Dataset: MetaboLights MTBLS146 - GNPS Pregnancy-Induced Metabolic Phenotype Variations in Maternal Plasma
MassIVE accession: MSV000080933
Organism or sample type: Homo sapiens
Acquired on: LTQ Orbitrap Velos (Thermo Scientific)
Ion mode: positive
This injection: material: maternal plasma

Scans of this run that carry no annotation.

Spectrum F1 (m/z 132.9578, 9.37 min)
m/z 88.998;100|101.033;53|105.058;16|86.090;11|88.049;6|115.061;5|89.990;5

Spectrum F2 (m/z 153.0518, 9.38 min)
m/z 121.052;100|135.077;74|125.008;38|111.106;19|139.109;14|107.123;13|136.160;9|109.129;9|97.112;5|110.142;4

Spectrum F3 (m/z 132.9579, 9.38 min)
m/z 88.952;100|101.039;62|87.069;14|86.119;12|87.986;7|90.052;5

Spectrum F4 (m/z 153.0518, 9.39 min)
m/z 121.070;100|135.103;76|125.131;43|107.097;15|139.147;10|136.105;6

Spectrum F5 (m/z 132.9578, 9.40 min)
m/z 88.948;100|101.034;64|105.076;19|87.121;18|86.104;14|115.151;7|90.102;6|88.024;6

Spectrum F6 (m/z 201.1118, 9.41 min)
m/z 183.127;100|129.079;95|111.099;29|147.125;7|169.186;7|155.031;5|173.164;5|101.118;5

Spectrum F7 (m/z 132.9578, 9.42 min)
m/z 89.027;100|101.054;63|88.124;5

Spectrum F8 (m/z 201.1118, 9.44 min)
m/z 183.104;100|129.105;88|111.113;24|147.112;7|169.060;6|173.100;4

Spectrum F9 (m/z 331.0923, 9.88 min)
m/z 253.207;100|255.169;94|254.224;76|237.198;49|269.302;49|211.195;49|238.191;47|209.206;37|242.168;36|210.214;35|226.204;34|256.196;33|252.251;26|268.234;25|193.196;23|183.213;22|287.187;22|267.214;20

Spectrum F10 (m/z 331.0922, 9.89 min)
m/z 270.117;100|253.152;39|255.118;38|254.147;28|238.122;19|211.111;19|237.115;19|269.192;18|256.123;15|209.090;14|242.124;14|210.092;13|226.118;13|268.158;10|193.100;9|252.167;9|183.104;9|287.164;8

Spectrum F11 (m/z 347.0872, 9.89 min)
m/z 297.016;100|315.115;34|329.111;33|269.146;5

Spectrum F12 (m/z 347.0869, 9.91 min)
m/z 297.343;100|329.143;12|315.182;12

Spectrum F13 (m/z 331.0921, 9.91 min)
m/z 270.154;100|253.162;40|255.152;37|254.170;30|211.120;19|238.149;18|269.173;17|237.145;17|256.160;16|210.149;15|242.163;14|209.107;13|226.119;12|268.190;11|252.162;9|193.108;9|287.171;8|183.131;8

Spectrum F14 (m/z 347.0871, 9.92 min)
m/z 297.351;100|329.148;11|315.143;10

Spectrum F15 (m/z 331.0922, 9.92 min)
m/z 270.125;100|255.134;40|253.115;36|254.145;28|211.100;19|238.119;19|237.100;17|269.159;16|256.126;16|242.132;13|210.077;13|209.062;12|226.121;11|268.180;11|252.158;10|193.082;9|183.126;8|267.131;7

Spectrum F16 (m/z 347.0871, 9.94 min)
m/z 297.337;100|329.134;11|315.134;10

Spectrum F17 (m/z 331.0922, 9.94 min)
m/z 270.118;100|253.138;38|255.114;38|254.144;30|211.096;19|269.208;19|238.124;18|237.086;18|256.132;14|209.092;14|210.097;14|242.141;14|226.115;14|193.093;9|252.169;9|268.175;9|287.166;8|183.125;7

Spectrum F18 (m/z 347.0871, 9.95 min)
m/z 329.184;100|315.148;96|296.151;17|269.145;14|303.098;6|267.167;4

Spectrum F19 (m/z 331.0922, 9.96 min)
m/z 270.141;100|255.130;40|253.141;37|254.145;28|211.108;21|269.188;18|238.113;17|237.117;16|256.138;15|210.080;14|242.163;14|209.117;13|226.142;12|252.159;10|268.186;9|193.096;9|183.126;9|287.188;8

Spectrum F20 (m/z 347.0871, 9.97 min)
m/z 329.145;100|315.149;89|269.184;13|303.118;5|267.153;5

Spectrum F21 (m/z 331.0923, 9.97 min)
m/z 270.141;100|253.154;41|255.139;37|254.170;28|211.131;20|238.140;20|269.179;19|237.124;18|256.158;16|226.116;13|242.152;13|209.096;13|210.107;12|193.088;9|252.179;9|268.187;9|183.099;8|267.164;8

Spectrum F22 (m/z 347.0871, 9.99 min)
m/z 297.362;100|329.162;12|315.124;11

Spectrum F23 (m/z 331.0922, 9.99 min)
m/z 270.187;100|253.182;40|255.171;40|254.189;30|211.152;20|238.165;19|237.159;18|269.225;18|256.178;15|210.148;14|242.174;14|226.162;13|209.152;13|268.225;10|193.129;10|252.228;9|183.134;8|287.208;7

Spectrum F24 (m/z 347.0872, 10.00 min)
m/z 297.367;100|329.142;11|315.166;10

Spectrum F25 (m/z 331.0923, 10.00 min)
m/z 270.162;100|253.178;40|255.142;40|254.182;30|269.197;18|238.120;18|211.124;18|237.152;17|256.162;16|209.109;14|242.134;13|210.130;13|226.146;12|252.191;10|193.110;10|287.192;9|268.191;9|183.116;8

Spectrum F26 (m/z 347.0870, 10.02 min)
m/z 329.178;100|315.191;96|296.208;22|269.176;13|303.135;8

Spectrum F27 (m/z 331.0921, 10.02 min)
m/z 270.116;100|253.125;38|255.120;38|254.123;29|238.096;19|211.096;19|269.144;17|237.112;15|209.111;14|256.106;14|242.115;13|210.102;12|226.114;12|268.147;10|252.135;9|193.093;8|287.129;8|183.130;7

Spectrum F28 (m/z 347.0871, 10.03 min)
m/z 297.356;100|329.149;11|315.148;10

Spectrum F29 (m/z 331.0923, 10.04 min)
m/z 270.163;100|255.187;39|253.203;37|254.177;28|238.175;20|211.145;20|237.164;18|269.224;18|256.183;15|242.162;14|210.138;14|226.152;13|209.122;13|268.193;10|193.123;9|252.194;9|287.200;8|183.150;8

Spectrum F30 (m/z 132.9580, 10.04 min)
m/z 89.015;100|101.029;79|105.083;50|87.112;21|115.087;7|88.015;6|90.050;5

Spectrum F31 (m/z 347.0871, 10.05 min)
m/z 329.203;100|315.190;90|269.161;14|303.119;8|267.223;4

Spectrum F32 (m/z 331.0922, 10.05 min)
m/z 270.113;100|253.136;40|255.117;37|254.159;30|238.115;19|237.096;19|211.108;18|269.152;18|256.131;15|209.075;14|210.107;14|242.110;13|226.109;12|268.145;10|193.085;10|252.127;9|287.161;9|183.088;8

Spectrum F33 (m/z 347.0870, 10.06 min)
m/z 329.206;100|315.142;90|269.195;15|303.116;8|267.154;4

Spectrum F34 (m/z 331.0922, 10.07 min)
m/z 270.126;100|253.154;39|255.140;37|254.164;29|211.128;19|238.134;19|269.160;18|237.104;16|256.156;14|242.124;14|210.110;13|209.097;13|226.101;12|268.166;10|287.174;9|193.096;9|252.165;9|183.101;7

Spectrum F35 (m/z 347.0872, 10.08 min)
m/z 297.371;100|329.131;11|315.117;11

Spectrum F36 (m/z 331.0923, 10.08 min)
m/z 270.189;100|255.181;39|253.161;38|254.159;29|211.130;18|238.144;18|237.151;18|269.184;16|256.186;16|226.154;14|209.118;14|242.171;13|210.132;12|193.111;10|268.209;10|252.209;9|287.208;9|183.138;8

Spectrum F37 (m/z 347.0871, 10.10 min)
m/z 329.164;100|315.147;87|269.262;13|303.130;10|267.208;4

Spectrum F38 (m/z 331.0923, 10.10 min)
m/z 270.150;100|255.177;40|253.189;39|254.160;26|211.125;19|237.134;19|238.131;19|269.173;17|242.175;14|209.120;14|210.133;14|256.197;14|226.167;13|268.189;10|252.161;9|287.186;9|193.068;9|267.199;8

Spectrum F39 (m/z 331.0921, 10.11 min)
m/z 270.115;100|255.118;39|253.133;39|254.120;30|211.070;22|237.095;19|269.189;19|238.108;17|256.128;17|210.089;15|209.107;14|242.155;14|226.116;13|287.195;10|271.101;9|268.165;9|193.071;8|252.127;8

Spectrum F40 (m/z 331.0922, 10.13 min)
m/z 270.134;100|253.163;40|255.148;39|254.163;30|211.125;21|237.122;19|269.185;19|238.153;18|256.168;17|210.124;15|242.125;14|209.128;14|226.120;13|271.158;11|287.185;11|252.185;10|268.189;10|193.110;9

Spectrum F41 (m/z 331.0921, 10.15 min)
m/z 270.171;100|255.162;39|253.172;39|254.168;31|237.150;20|238.134;19|211.126;18|269.220;17|256.166;16|209.142;16|210.129;15|242.168;14|287.201;13|226.135;13|271.151;11|193.106;9|252.187;9|268.206;9

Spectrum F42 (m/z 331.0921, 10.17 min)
m/z 270.174;100|253.176;42|255.141;41|254.168;31|237.152;20|238.131;20|211.122;20|269.218;19|256.206;16|242.162;15|210.103;15|271.143;14|287.200;14|209.118;13|226.141;12|252.225;10|268.197;9|193.095;9

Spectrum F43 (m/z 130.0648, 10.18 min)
m/z 84.068;100|74.060;25|112.086;25|87.065;23|88.093;11|86.068;11|113.120;10|85.058;10|99.038;9|98.119;7

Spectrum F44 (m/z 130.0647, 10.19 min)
m/z 84.075;100|74.082;32|102.112;24|87.104;23|112.144;22|113.100;14|85.014;11|86.062;8|114.129;5|101.065;5

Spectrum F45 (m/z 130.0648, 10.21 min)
m/z 84.101;100|87.020;31|74.092;31|112.132;23|86.049;12|98.046;9|103.140;6|88.055;6|100.073;4

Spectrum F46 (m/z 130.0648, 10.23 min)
m/z 84.082;100|102.083;16|86.997;16|85.072;8|99.033;5|103.140;4

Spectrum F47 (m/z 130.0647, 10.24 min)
m/z 84.062;100|74.092;30|102.108;30|87.090;23|112.071;13|86.053;9|113.110;8|99.073;8|98.068;8

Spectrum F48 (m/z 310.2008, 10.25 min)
m/z 251.181;100|149.103;30|121.130;29|131.106;15|157.063;13|93.098;9|167.126;7|278.259;6|277.256;5|107.132;4

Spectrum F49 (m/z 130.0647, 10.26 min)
m/z 84.080;100|74.071;27|86.999;25|85.105;7

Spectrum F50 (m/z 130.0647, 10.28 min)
m/z 84.054;100|74.050;28|87.001;24|102.128;20|112.091;16|85.016;9|113.077;9|86.080;9|88.094;8|103.072;5|99.060;5|98.129;4

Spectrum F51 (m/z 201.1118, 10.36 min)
m/z 183.083;100|129.038;89|111.057;28|173.066;7|169.135;5|147.077;5

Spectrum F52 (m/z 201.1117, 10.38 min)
m/z 183.060;100|129.039;83|111.053;27|173.112;7|147.068;5|159.138;5|169.043;5

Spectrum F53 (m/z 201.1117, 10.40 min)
m/z 183.109;100|129.077;92|111.085;29|147.041;8|173.085;7|169.141;6

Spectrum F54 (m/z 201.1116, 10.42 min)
m/z 183.068;100|129.077;89|111.048;32|147.058;6|173.098;6|159.127;5

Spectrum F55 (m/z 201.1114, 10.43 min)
m/z 183.109;100|129.105;84|111.068;25|169.156;7|173.120;7|147.020;5|159.129;4

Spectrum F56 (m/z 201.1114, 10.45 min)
m/z 183.071;100|129.093;84|111.086;26|147.091;8|173.093;8|169.105;5

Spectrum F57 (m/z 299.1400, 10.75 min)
m/z 271.278;100|284.255;27|282.242;18|254.267;17|240.237;17|239.233;13|257.258;12|255.265;11|281.281;8|226.216;8|238.255;7|256.248;6|198.173;6|253.281;5|212.212;5|211.222;5|225.223;4

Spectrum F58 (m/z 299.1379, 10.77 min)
m/z 271.230;100|284.171;27|282.198;17|254.213;16|240.203;15|239.173;14|257.205;12|255.229;11|226.167;8|238.205;8|281.238;7|256.193;6|198.162;5|212.193;5|272.217;5|253.243;5|211.171;5

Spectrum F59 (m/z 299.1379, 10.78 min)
m/z 271.241;100|284.185;26|254.224;18|240.191;17|282.215;17|239.186;14|255.210;12|257.212;12|226.179;8|281.243;8|238.180;7|272.235;7|256.237;7|198.140;5|212.181;5|253.261;5|211.141;5|225.161;4

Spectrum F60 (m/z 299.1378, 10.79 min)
m/z 271.204;100|284.165;26|240.154;20|282.183;16|254.184;16|257.198;16|239.164;15|255.214;15|226.131;11|281.252;8|272.221;8|238.155;7|256.210;6|212.138;6|211.146;6|198.098;5|225.130;5|253.175;5

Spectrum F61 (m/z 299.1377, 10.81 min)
m/z 271.261;100|284.191;25|240.240;18|239.219;16|257.240;15|254.231;15|282.216;15|255.260;15|226.200;12|281.261;10|272.258;8|238.218;7|225.167;7|212.215;6|256.197;6|198.150;6|253.245;5|211.183;5

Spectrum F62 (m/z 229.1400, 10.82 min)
m/z 211.140;100|147.065;45|129.088;37|193.126;14|197.090;9|199.107;6|187.084;5|141.122;5|201.132;5

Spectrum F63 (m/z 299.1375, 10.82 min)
m/z 271.181;100|284.165;26|240.141;22|239.143;17|255.216;17|257.179;16|282.156;16|254.186;14|272.172;14|226.129;12|281.208;10|256.187;7|238.146;7|212.128;6|198.069;6|227.152;6|225.201;5|253.166;5

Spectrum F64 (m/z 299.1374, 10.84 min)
m/z 271.213;100|284.185;29|240.151;21|257.196;18|255.185;18|239.166;16|282.175;16|254.183;15|272.214;15|226.122;12|281.217;9|256.162;8|212.134;7|225.144;7|227.153;7|238.195;7|198.089;7|253.202;6

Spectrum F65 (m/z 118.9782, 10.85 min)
m/z 88.979;100|91.077;19|86.960;11

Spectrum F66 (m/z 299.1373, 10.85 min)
m/z 271.253;100|284.235;26|240.212;23|257.223;19|239.214;18|255.256;17|254.244;16|282.217;14|272.243;13|226.174;12|281.277;9|225.185;8|238.254;7|212.191;7|256.240;7|211.183;6|198.126;6|253.235;6

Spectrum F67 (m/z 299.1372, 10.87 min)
m/z 271.247;100|284.228;27|240.207;22|257.220;18|239.185;17|255.241;17|282.221;14|254.219;14|272.224;14|226.159;11|281.258;9|198.125;7|212.197;7|238.250;7|256.215;6|211.198;6|225.158;6|227.148;6

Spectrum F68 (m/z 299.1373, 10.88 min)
m/z 271.194;100|284.150;25|240.149;23|257.182;18|282.185;17|255.211;16|239.173;16|254.166;14|226.117;12|272.206;12|281.217;9|256.202;8|238.187;8|212.140;7|225.134;6|198.113;6|227.137;5|253.156;5

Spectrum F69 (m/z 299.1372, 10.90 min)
m/z 271.255;100|284.196;24|240.203;21|239.196;17|257.229;16|282.202;16|254.222;16|255.240;15|226.187;13|272.222;13|281.268;11|238.231;7|212.173;7|198.146;6|225.183;6|256.198;6|227.205;5|211.147;5

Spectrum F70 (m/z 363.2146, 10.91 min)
m/z 327.287;100|309.259;61|345.295;59|267.252;29|297.288;24|281.237;17|291.264;17|269.247;16|121.085;12|285.282;9|279.262;9|241.208;8|249.221;8|251.218;8|315.294;7|299.279;7|223.179;6|163.162;5

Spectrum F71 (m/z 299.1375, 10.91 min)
m/z 271.217;100|284.212;27|240.215;23|239.204;18|257.239;17|255.263;17|254.224;16|282.234;14|272.224;13|281.307;12|226.161;11|238.220;8|212.181;7|225.151;7|256.229;7|227.163;6|198.161;6|211.199;5

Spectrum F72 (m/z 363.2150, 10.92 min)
m/z 327.319;100|345.296;63|309.308;60|267.277;30|297.264;22|281.281;17|291.250;17|269.278;14|121.115;11|241.230;10|279.272;9|285.285;9|315.354;9|249.241;9|251.227;7|299.315;7|225.196;6|239.201;5

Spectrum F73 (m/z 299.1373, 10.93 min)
m/z 271.275;100|284.233;32|240.198;22|254.231;17|255.249;17|257.242;16|239.212;16|272.231;14|282.203;14|226.186;13|281.266;9|256.236;8|225.172;7|253.244;7|212.182;7|238.210;7|198.153;7|227.233;6

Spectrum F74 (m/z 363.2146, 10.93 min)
m/z 327.310;100|309.308;56|345.332;56|267.261;30|297.324;19|291.264;16|269.262;14|281.269;13|121.097;11|241.291;9|285.300;8|315.290;7|279.269;7|249.222;6|299.315;6|251.235;6|263.225;6|223.218;5
